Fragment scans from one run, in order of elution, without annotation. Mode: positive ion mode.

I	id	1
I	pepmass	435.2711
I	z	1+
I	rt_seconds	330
98.8712,6 | 98.9845,100 | 106.9001,6 | 111.0472,6 | 208.9569,6 | 210.9517,22 | 234.0616,6 | 266.0634,6 | 301.1670,5 | 305.1367,6 |
335.0617,6
END

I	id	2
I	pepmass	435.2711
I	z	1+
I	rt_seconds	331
211.0036,12 | 255.0971,6 | 301.1463,6 | 320.9524,18 | 322.9923,32 | 324.9640,22 | 329.1452,6 | 347.3532,8 | 357.3127,6 | 358.6732,6 |
359.4048,7 | 361.3273,18 | 372.3506,13 | 375.2055,16 | 377.2939,17 | 389.3277,9 | 393.1704,7 | 399.2775,20 | 400.3014,6 | 403.4409,9 |
417.2750,100 | 418.3278,28
END

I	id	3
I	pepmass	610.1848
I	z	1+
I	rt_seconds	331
149.0451,16 | 167.0558,7 | 221.0845,23 | 225.0430,3 | 239.0952,19 | 266.9992,2 | 281.0515,11 | 285.0100,28 | 299.0621,23 | 344.9764,5 |
355.0704,100 | 400.9853,10 | 415.0368,12 | 418.9955,9 | 489.0562,2
END

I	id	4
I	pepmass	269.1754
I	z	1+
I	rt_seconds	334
95.0858,36 | 105.0338,27 | 107.0858,19 | 109.1015,59 | 121.1016,19 | 123.1171,52 | 135.0807,26 | 137.0964,32 | 139.0757,33 | 151.1485,18 |
153.0914,50 | 163.1485,59 | 165.1641,100 | 167.1071,20 | 181.0863,40 | 181.1590,20 | 191.1435,20 | 205.1591,45 | 209.1540,94 | 223.1696,21 |
233.1541,47 | 251.1646,56
END

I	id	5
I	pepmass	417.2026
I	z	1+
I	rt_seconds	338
123.1474,12 | 197.0879,14 | 211.1639,9 | 213.1234,16 | 254.9548,22 | 265.2340,11 | 269.2025,10 | 281.1240,9 | 285.1967,9 | 311.1917,11 |
329.2036,74 | 343.2330,29 | 345.2045,10 | 357.3066,9 | 359.2830,23 | 370.3235,10 | 381.3563,16 | 382.2860,10 | 383.2682,9 | 398.4037,10 |
399.2787,100 | 400.1970,37
END

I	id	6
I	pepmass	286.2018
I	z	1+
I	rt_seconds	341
113.0632,3 | 123.0757,5 | 141.0621,2 | 146.0708,8 | 164.0542,32 | 169.1153,23 | 191.0954,4 | 211.0847,7 | 225.0347,2 | 226.0972,2 |
233.1968,4 | 239.2992,3 | 240.1581,10 | 250.1937,5 | 251.1377,36 | 258.2422,2 | 267.3135,3 | 268.1516,45 | 269.1234,100
END

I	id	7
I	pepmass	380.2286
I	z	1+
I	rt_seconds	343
88.0485,64 | 89.1228,17 | 99.1104,6 | 113.0756,5 | 123.1184,5 | 157.0816,4 | 246.1200,7 | 292.1559,14 | 293.1564,21 | 294.0479,4 |
305.0552,4 | 317.1767,6 | 320.2356,15 | 321.0051,5 | 323.1898,4 | 324.2686,5 | 335.2467,13 | 344.3708,10 | 345.2552,21 | 348.2002,4 |
362.1989,100 | 363.1488,47
END

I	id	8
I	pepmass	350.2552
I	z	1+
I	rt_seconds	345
113.0595,12 | 127.9363,7 | 164.1091,10 | 176.8650,12 | 237.9302,11 | 266.1530,15 | 291.1993,8 | 292.2021,100 | 296.8117,8 | 314.2079,9 |
332.2175,37
END

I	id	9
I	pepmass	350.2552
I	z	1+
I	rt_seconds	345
99.1260,6 | 157.0617,6 | 203.0840,3 | 234.0946,4 | 237.9196,4 | 251.1254,7 | 276.1796,7 | 287.2729,9 | 290.1737,8 | 291.1619,4 |
292.1931,84 | 293.0408,6 | 294.0896,5 | 304.0948,6 | 305.1097,4 | 308.1606,5 | 314.2796,6 | 315.2765,11 | 318.2318,5 | 322.1282,12 |
332.2238,100 | 333.0984,37
END

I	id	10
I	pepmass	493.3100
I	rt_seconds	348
174.1835,6 | 251.0549,8 | 265.2280,6 | 291.2265,8 | 326.9990,6 | 329.2600,6 | 363.2367,6 | 379.2870,10 | 399.3512,9 | 405.2305,11 |
417.3511,12 | 419.2809,23 | 433.2084,30 | 434.0172,7 | 435.3044,53 | 447.3663,9 | 449.4136,7 | 457.4257,16 | 461.3442,9 | 475.2429,100 |
476.2629,14 | 484.1647,14
END

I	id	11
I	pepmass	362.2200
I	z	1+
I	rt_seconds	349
97.1263,12 | 99.0414,14 | 111.1104,9 | 115.0841,6 | 123.1061,8 | 137.1819,4 | 139.1044,4 | 157.1638,11 | 215.1913,5 | 232.2229,5 |
270.0328,9 | 271.2540,4 | 285.2386,4 | 295.2166,5 | 299.2918,4 | 302.3155,5 | 317.2960,8 | 318.3116,4 | 327.0636,19 | 343.2014,6 |
344.3423,54 | 345.2510,100
END

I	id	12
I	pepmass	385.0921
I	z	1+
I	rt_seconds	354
123.0622,15 | 137.0720,9 | 179.0742,8 | 181.1173,11 | 195.0506,16 | 197.1943,13 | 237.1347,17 | 251.2674,8 | 253.1523,24 | 255.0982,29 |
269.1631,10 | 279.2251,9 | 283.3113,11 | 297.2849,17 | 311.2668,49 | 325.1959,31 | 327.2625,15 | 339.2859,12 | 341.1537,8 | 349.2426,9 |
367.2852,100 | 368.2990,34
END

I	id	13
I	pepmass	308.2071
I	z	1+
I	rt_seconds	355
123.1464,9 | 188.2223,10 | 193.2034,9 | 196.0960,5 | 197.0361,6 | 208.2205,7 | 236.1250,11 | 248.1133,22 | 250.2610,17 | 252.2747,6 |
261.2587,5 | 262.2917,19 | 263.2944,11 | 264.2885,6 | 266.3162,13 | 273.2873,5 | 276.2320,11 | 280.2349,16 | 285.6849,6 | 290.2626,100 |
291.2075,54 | 306.1828,6
END

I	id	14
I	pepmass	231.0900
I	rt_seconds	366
105.0867,18 | 127.1457,3 | 135.1340,4 | 143.1739,3 | 149.1143,19 | 153.1732,4 | 155.2034,6 | 157.0928,21 | 158.9968,8 | 161.0743,6 |
171.1761,11 | 172.1889,4 | 173.1498,13 | 175.1889,23 | 185.0469,20 | 189.1011,28 | 190.0356,3 | 198.2282,4 | 203.1247,58 | 213.1176,100 |
214.2177,31 | 216.1657,4
END

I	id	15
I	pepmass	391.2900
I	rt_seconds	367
100.1122,10 | 149.0236,24 | 167.0341,3 | 289.2022,45 | 292.2028,8 | 307.2132,100 | 373.2603,46
END

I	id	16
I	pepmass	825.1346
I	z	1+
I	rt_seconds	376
193.0498,20 | 237.0760,10 | 385.0924,100 | 415.0338,3 | 429.1185,27 | 459.0609,3 | 781.1080,44 | 799.1176,3 | 807.1522,2 | 825.1354,62
END

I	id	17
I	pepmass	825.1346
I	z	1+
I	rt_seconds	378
237.1034,6 | 385.1003,4 | 441.1484,10 | 615.2112,6 | 617.4224,6 | 621.3209,6 | 639.5095,6 | 661.2869,20 | 737.5728,4 | 781.1697,100 |
782.2729,20 | 807.3241,69
END

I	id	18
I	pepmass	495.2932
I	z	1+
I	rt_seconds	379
281.1461,7 | 289.2717,6 | 335.2293,8 | 347.1407,5 | 363.2254,5 | 365.2028,8 | 380.3702,5 | 395.0152,18 | 407.3540,14 | 408.3676,8 |
419.3779,14 | 433.4034,5 | 435.2440,33 | 436.1346,8 | 437.2715,47 | 439.2448,13 | 448.4503,6 | 449.4584,8 | 460.2743,11 | 463.2800,7 |
477.2001,100 | 478.2253,13
END

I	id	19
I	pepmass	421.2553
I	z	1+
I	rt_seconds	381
88.1175,72 | 102.1341,34 | 249.2446,5 | 292.2661,8 | 293.1388,7 | 319.2868,9 | 320.3215,17 | 333.2202,9 | 334.2393,62 | 345.2921,9 |
357.9693,6 | 359.2661,6 | 361.2110,19 | 363.2492,36 | 375.3383,14 | 376.3475,34 | 377.2957,10 | 385.4121,8 | 386.3669,16 | 403.2825,100 |
404.2704,47 | 421.2595,56
END

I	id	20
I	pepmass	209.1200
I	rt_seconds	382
87.0609,3 | 109.0862,3 | 111.1435,2 | 113.0782,3 | 121.1126,2 | 123.0392,25 | 125.0786,4 | 135.1175,5 | 137.1203,3 | 139.1431,3 |
149.0528,35 | 151.0843,12 | 153.1394,10 | 163.1750,12 | 165.1849,3 | 167.0662,7 | 173.1259,4 | 181.1847,13 | 191.1357,100
END

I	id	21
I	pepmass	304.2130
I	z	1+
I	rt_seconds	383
99.0504,10 | 113.0976,11 | 141.1221,8 | 143.0782,7 | 149.1503,10 | 157.1276,13 | 169.1086,18 | 211.1665,54 | 228.2431,8 | 229.2882,7 |
237.2567,20 | 246.0802,12 | 248.1753,6 | 251.2538,9 | 258.2894,7 | 260.2552,8 | 262.1442,7 | 269.2091,25 | 272.1202,8 | 276.2776,9 |
286.2151,99 | 287.1611,100
END

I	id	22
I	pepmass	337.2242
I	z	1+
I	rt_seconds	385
107.1062,4 | 169.0708,6 | 179.1570,3 | 185.0699,6 | 253.0228,5 | 263.2193,2 | 277.1465,7 | 279.2642,7 | 291.2714,3 | 292.2685,5 |
301.2297,4 | 319.2107,48 | 320.2093,100 | 321.1347,2
END

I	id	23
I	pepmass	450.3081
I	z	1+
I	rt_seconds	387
292.2931,3 | 363.3336,4 | 373.3929,2 | 374.4177,2 | 390.3847,2 | 391.2796,15 | 392.2761,100 | 399.2774,3 | 415.2288,3 | 432.2838,16 |
433.2767,10 | 450.3119,8
END

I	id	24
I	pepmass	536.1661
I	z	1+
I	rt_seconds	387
149.0451,55 | 167.0556,24 | 221.0846,9 | 223.0639,9 | 225.0432,8 | 239.0953,7 | 281.0515,46 | 283.0315,2 | 299.0622,100 | 326.9659,5 |
341.0181,6 | 344.9767,32 | 355.0714,2 | 359.0289,14 | 415.0370,20
END

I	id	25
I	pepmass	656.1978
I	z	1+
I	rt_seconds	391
226.2455,6 | 240.1438,10 | 419.4362,6 | 431.3360,6 | 432.0547,10 | 499.1571,16 | 500.3261,7 | 526.4891,9 | 536.4089,6 | 567.4283,11 |
576.6801,6 | 580.4967,10 | 596.4736,17 | 600.5280,7 | 612.2957,8 | 620.3693,5 | 621.3063,100 | 626.3795,10 | 631.5327,7 | 638.4034,61 |
639.3807,85 | 644.3480,6
END

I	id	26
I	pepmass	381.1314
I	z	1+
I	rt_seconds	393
98.0977,5 | 155.1582,22 | 226.0351,15 | 228.2206,7 | 307.3321,8 | 322.2049,9 | 323.1426,6 | 336.3021,6 | 337.2327,8 | 346.1593,6 |
354.2418,6 | 364.2737,100 | 365.2186,18
END

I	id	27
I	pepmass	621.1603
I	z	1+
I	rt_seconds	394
148.9690,3 | 192.9721,15 | 577.1710,100 | 578.0875,2
END

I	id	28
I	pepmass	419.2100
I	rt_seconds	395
149.0389,6 | 193.1575,6 | 221.2777,21 | 275.1204,16 | 291.2729,6 | 297.2823,24 | 305.2312,7 | 317.2887,86 | 331.2341,8 | 345.1244,5 |
349.3016,6 | 356.2292,10 | 361.1535,8 | 363.2633,6 | 373.2741,8 | 374.4083,100 | 384.2980,11 | 387.1794,15 | 391.3624,17 | 400.3112,8 |
401.2869,94 | 402.2618,22
END

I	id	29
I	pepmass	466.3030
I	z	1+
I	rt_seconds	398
247.2026,5 | 364.3269,5 | 365.3844,6 | 372.3452,4 | 378.4388,4 | 379.3786,8 | 390.3672,6 | 392.3177,13 | 393.3838,13 | 403.2254,8 |
406.2400,5 | 407.3545,5 | 408.2976,62 | 419.3696,71 | 421.3131,8 | 430.2755,7 | 431.3145,5 | 432.2890,4 | 434.3829,4 | 447.3761,10 |
448.3201,73 | 449.3738,100
END

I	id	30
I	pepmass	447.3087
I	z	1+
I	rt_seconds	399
141.0957,8 | 289.1493,16 | 307.3100,5 | 311.1699,3 | 315.2628,5 | 333.3267,20 | 345.3818,5 | 348.2783,8 | 371.3099,4 | 376.4539,3 |
387.2454,9 | 388.1172,3 | 389.2891,100 | 391.3958,5 | 402.3245,4 | 403.2971,2 | 411.3154,4 | 412.3630,3 | 413.2966,3 | 429.3864,35 |
430.2902,13 | 431.1480,36
END

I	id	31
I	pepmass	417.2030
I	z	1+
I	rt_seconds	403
229.0837,6 | 265.1434,22 | 281.1582,7 | 285.1606,9 | 287.1474,8 | 304.3162,7 | 313.1964,15 | 329.1501,10 | 335.2658,7 | 342.2501,10 |
343.2897,8 | 357.2602,22 | 359.2523,9 | 361.3034,7 | 371.2419,15 | 372.1089,13 | 373.1628,8 | 381.2068,12 | 382.3315,21 | 385.2633,16 |
399.1609,100 | 400.2055,52
END

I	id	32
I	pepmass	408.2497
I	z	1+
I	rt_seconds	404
292.1649,100 | 292.9783,3 | 332.2189,25 | 360.2125,12 | 361.2124,5 | 390.2321,4
END

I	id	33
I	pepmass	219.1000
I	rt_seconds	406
97.1341,2 | 123.1383,3 | 141.0209,5 | 145.0948,3 | 149.1870,8 | 150.1202,4 | 159.1403,7 | 161.1219,6 | 173.1398,27 | 175.2034,9 |
177.1967,13 | 178.0486,6 | 191.0254,26 | 201.1167,100
END

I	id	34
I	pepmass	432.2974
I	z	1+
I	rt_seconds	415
209.0195,5 | 210.9741,6 | 213.1721,5 | 302.0699,6 | 312.0241,8 | 318.8473,6 | 320.0668,4 | 320.8923,39 | 322.0748,5 | 322.8941,26 |
344.1192,5 | 369.2677,6 | 372.2827,6 | 374.1194,8 | 381.3450,8 | 385.3447,4 | 386.2131,4 | 387.2377,41 | 396.1684,6 | 397.1462,12 |
414.2244,31 | 415.2382,100
END

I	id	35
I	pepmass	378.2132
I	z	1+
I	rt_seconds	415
97.0649,3 | 99.0443,2 | 102.1280,26 | 140.1442,3 | 239.1990,2 | 277.1555,4 | 292.2024,43 | 304.2010,4 | 332.2331,7 | 360.2285,100
END

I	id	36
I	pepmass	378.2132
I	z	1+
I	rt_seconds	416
95.0755,4 | 97.1153,4 | 99.0493,4 | 102.1110,25 | 109.1165,3 | 113.0468,6 | 115.0754,5 | 123.0843,5 | 157.1245,3 | 223.2651,3 |
239.2969,5 | 248.2630,4 | 285.1677,3 | 292.2243,100 | 293.1601,4 | 304.2828,9 | 332.2470,3 | 342.3043,4 | 343.2239,4 | 359.3731,3 |
360.2499,93 | 361.1996,17
END

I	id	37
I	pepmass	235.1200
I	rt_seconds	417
105.0646,3 | 113.0332,66 | 118.1444,3 | 121.0395,2 | 135.0827,7 | 149.0676,5 | 151.0802,3 | 161.0976,3 | 165.1030,2 | 175.0476,7 |
177.0327,7 | 178.9821,4 | 189.0613,12 | 191.1294,4 | 193.0893,6 | 199.2245,3 | 207.1399,7 | 217.0954,100 | 218.1208,12
END

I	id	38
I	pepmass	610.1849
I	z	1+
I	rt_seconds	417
149.0451,17 | 167.0557,6 | 221.0846,23 | 225.0433,3 | 239.0952,19 | 266.9998,2 | 281.0515,10 | 285.0100,27 | 299.0622,24 | 344.9770,5 |
355.0706,100 | 373.0802,2 | 400.9853,9 | 415.0369,10 | 418.9959,9 | 489.0556,2
END

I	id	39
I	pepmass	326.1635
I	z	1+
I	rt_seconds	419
204.1105,5 | 206.0757,6 | 208.1556,4 | 219.1636,45 | 238.1623,8 | 242.1590,9 | 243.1731,38 | 248.1430,5 | 251.2291,6 | 266.2865,17 |
267.2779,7 | 268.2558,8 | 279.1310,6 | 280.3149,10 | 281.1919,9 | 284.0829,5 | 290.3328,8 | 291.2082,11 | 294.3291,5 | 298.2215,18 |
308.2005,100 | 309.1566,42
END

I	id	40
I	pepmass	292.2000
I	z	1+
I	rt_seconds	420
131.1147,3 | 138.1705,2 | 164.1616,2 | 169.0981,2 | 172.1913,2 | 209.1313,18 | 218.1664,5 | 219.2147,2 | 232.1294,5 | 232.9303,2 |
234.2228,2 | 236.2271,2 | 246.1980,2 | 248.1203,2 | 256.2797,3 | 257.2116,4 | 260.1771,4 | 264.1489,4 | 273.2002,3 | 274.2076,38 |
275.1640,21 | 292.2043,100
END

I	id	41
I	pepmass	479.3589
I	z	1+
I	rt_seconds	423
213.1978,4 | 292.2264,12 | 321.2700,3 | 349.3714,4 | 365.2968,4 | 377.3543,3 | 391.4342,7 | 392.2804,100 | 393.0260,4 | 403.3365,7 |
405.3009,5 | 416.2805,4 | 419.2789,15 | 421.3462,17 | 433.3937,4 | 435.3084,3 | 443.2632,6 | 444.4132,6 | 445.2739,3 | 447.4296,4 |
461.2375,44 | 462.3655,64
END

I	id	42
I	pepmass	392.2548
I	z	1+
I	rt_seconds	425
88.1051,2 | 292.2066,35 | 293.1705,99 | 305.2368,2 | 306.2418,4 | 315.2413,4 | 329.1504,3 | 333.1840,100 | 335.2497,4 | 337.0329,15 |
338.0231,3 | 347.2704,3 | 348.2284,38 | 349.2649,3 | 357.2663,5 | 375.2409,33 | 376.2582,51
END

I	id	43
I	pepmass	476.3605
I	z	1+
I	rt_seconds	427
323.2939,3 | 329.3409,3 | 333.3101,13 | 377.3351,3 | 387.2912,3 | 389.3606,17 | 397.3088,3 | 399.3696,4 | 400.3154,3 | 401.3245,3 |
413.1297,7 | 415.4103,4 | 416.3220,4 | 418.3599,6 | 420.4034,3 | 431.3336,5 | 440.4719,7 | 441.3160,13 | 442.2969,3 | 444.4546,3 |
458.2657,39 | 459.3848,100
END

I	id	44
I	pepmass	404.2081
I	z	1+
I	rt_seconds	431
253.2062,2 | 341.1452,6 | 344.1919,20 | 346.2133,3 | 348.2165,2 | 358.2646,3 | 359.2185,18 | 369.1320,13 | 386.1673,24 | 387.1758,100
END

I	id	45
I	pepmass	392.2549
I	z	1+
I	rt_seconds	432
113.0283,5 | 149.0672,3 | 150.0632,2 | 280.1481,3 | 292.1770,100 | 337.0209,3 | 374.2202,16 | 375.1671,11
END

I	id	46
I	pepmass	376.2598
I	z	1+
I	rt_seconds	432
127.1034,4 | 157.0996,5 | 191.1532,4 | 209.1399,11 | 277.1230,4 | 292.2687,5 | 293.1923,31 | 299.1760,4 | 302.1934,8 | 313.1754,5 |
316.2437,5 | 318.2575,8 | 320.3005,8 | 331.2327,4 | 334.2298,3 | 340.2925,7 | 341.2004,20 | 344.2975,5 | 346.3995,3 | 358.2470,61 |
359.1950,100 | 359.9892,4
END

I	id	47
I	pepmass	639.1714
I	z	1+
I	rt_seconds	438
252.2107,30 | 253.1283,24 | 393.1507,12 | 395.1713,14 | 407.2591,15 | 481.3150,13 | 481.9316,13 | 507.4061,12 | 509.4016,15 | 527.5125,14 |
545.4625,12 | 563.4946,13 | 565.4754,15 | 579.3491,28 | 581.2914,47 | 593.9393,13 | 595.1593,26 | 602.8192,15 | 603.6940,13 | 620.4061,14 |
621.3110,100 | 622.1641,33
END

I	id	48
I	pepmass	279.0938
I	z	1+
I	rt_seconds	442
99.0273,4 | 121.0964,3 | 125.0972,5 | 149.0050,17 | 156.9768,4 | 179.1373,3 | 191.1607,4 | 197.2515,4 | 203.2591,7 | 205.1380,30 |
215.2192,4 | 219.2495,7 | 221.1565,19 | 222.2738,6 | 233.2043,11 | 237.1880,7 | 243.2761,14 | 249.1370,5 | 260.2744,4 | 261.1707,100 |
262.0660,6 | 262.8471,3
END

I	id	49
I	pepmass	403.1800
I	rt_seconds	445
211.1199,7 | 259.1411,7 | 267.1957,24 | 271.2276,11 | 283.1194,20 | 325.1627,7 | 329.1454,14 | 339.2650,7 | 340.3777,7 | 342.1344,7 |
343.1645,100 | 345.1964,12 | 347.1718,12 | 357.2729,8 | 358.2195,9 | 359.2868,10 | 367.2850,25 | 368.3185,10 | 371.2401,11 | 384.2742,12 |
385.2195,93 | 386.2428,32
END

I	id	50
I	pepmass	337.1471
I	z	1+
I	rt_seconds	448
91.0544,88 | 105.0336,12 | 105.0698,4 | 123.0803,3 | 145.1223,4 | 231.0808,41 | 259.0754,27 | 279.0938,100 | 279.1907,2 | 309.1271,5 |
319.1122,3 | 319.1853,2
END

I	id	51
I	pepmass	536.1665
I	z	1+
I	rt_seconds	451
149.0451,45 | 167.0557,18 | 221.0846,9 | 223.0639,10 | 225.0430,3 | 239.0952,8 | 281.0516,48 | 299.0622,100 | 326.9657,3 | 341.0183,7 |
344.9768,19 | 355.0704,2 | 359.0291,16 | 415.0371,45 | 503.1081,3
END

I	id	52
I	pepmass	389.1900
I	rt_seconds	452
105.0341,2 | 105.0702,100 | 106.0735,58 | 107.0769,14 | 243.1518,5 | 283.1580,6 | 288.1953,3 | 315.1824,5 | 333.1929,40
END

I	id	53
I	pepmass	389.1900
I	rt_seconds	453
97.0419,6 | 105.0771,100 | 106.0558,57 | 107.0331,15 | 119.0335,9 | 120.1313,6 | 127.0244,14 | 128.1028,8 | 129.0667,5 | 235.0958,5 |
247.1909,5 | 264.1172,13 | 265.1024,23 | 266.0608,11 | 267.2065,12 | 271.1647,5 | 281.1713,10 | 282.1213,35 | 283.1307,55 | 333.2117,55 |
371.2567,24 | 372.2884,6
END

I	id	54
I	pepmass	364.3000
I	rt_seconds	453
96.8923,23 | 99.0441,30 | 101.0599,41 | 113.0462,23 | 149.0237,62 | 169.0891,23 | 221.0352,23 | 266.2823,24 | 277.1910,100 | 280.1669,67 |
299.9257,25 | 318.1843,52 | 327.7874,23 | 336.1948,49 | 346.2072,26 | 346.2485,78
END

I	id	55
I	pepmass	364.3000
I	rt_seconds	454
88.0792,100 | 248.1651,3 | 277.1601,4 | 280.2375,3 | 318.2336,3 | 336.3595,2 | 346.2630,19 | 347.2069,8
END

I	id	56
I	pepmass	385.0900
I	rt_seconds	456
95.0917,2 | 97.1135,2 | 113.0762,3 | 119.0768,10 | 231.1013,11 | 249.0927,100 | 253.1927,2 | 255.2133,5 | 265.1236,16 | 293.0838,3 |
297.2884,5 | 311.2142,3 | 325.1073,9 | 326.2373,9 | 327.1674,2 | 329.1971,4 | 339.3589,3 | 341.1631,4 | 357.1999,4 | 366.2112,6 |
367.2160,87 | 368.2802,17
END

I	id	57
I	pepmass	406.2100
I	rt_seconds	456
105.0337,8 | 130.1593,2 | 213.0552,5 | 220.1083,8 | 230.0817,8 | 261.0908,5 | 286.1455,4 | 304.1664,100 | 322.1766,59 | 343.1700,13 |
347.1649,20 | 361.1278,2 | 361.2329,6 | 378.3343,6 | 388.2215,3
END

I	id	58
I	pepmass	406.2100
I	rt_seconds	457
286.0731,7 | 304.1555,100 | 322.2604,4 | 328.2009,4 | 343.3282,3 | 346.3022,3 | 348.2619,2 | 360.2468,2 | 361.3289,4 | 371.2179,5 |
378.3638,6 | 388.2279,24 | 389.1597,36
END

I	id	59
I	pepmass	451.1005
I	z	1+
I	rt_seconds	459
105.0337,1 | 109.1014,1 | 111.0802,1 | 113.0595,1 | 117.0097,1 | 123.0807,1 | 129.0538,1 | 165.0313,5 | 175.0164,2 | 231.0783,1 |
275.0671,1 | 292.2034,1 | 321.0302,1 | 331.1309,23 | 339.0361,1 | 347.1980,1 | 377.0909,8 | 387.1937,5 | 388.2595,12 | 395.1020,7 |
433.1530,3 | 451.1003,100
END

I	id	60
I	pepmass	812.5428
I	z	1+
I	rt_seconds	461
207.8994,77 | 356.2930,2 | 454.1913,6 | 528.3353,4 | 530.4048,3 | 548.3477,2 | 605.5950,92 | 627.5842,76 | 628.5985,2 | 645.6006,6 |
714.6447,45 | 725.6030,100 | 777.3164,2 | 794.4629,6 | 795.5093,3
END

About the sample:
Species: Homo sapiens
MS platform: LTQ Orbitrap Velos
Preparation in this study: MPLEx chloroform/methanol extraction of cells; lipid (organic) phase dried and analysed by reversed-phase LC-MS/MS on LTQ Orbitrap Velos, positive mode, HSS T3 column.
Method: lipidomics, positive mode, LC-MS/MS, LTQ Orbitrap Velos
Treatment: icMERS-CoV infection
Material: primary human airway epithelial cells
Time: 48 h
Extract: MPLEx chloroform/methanol, lipid phase
Dataset: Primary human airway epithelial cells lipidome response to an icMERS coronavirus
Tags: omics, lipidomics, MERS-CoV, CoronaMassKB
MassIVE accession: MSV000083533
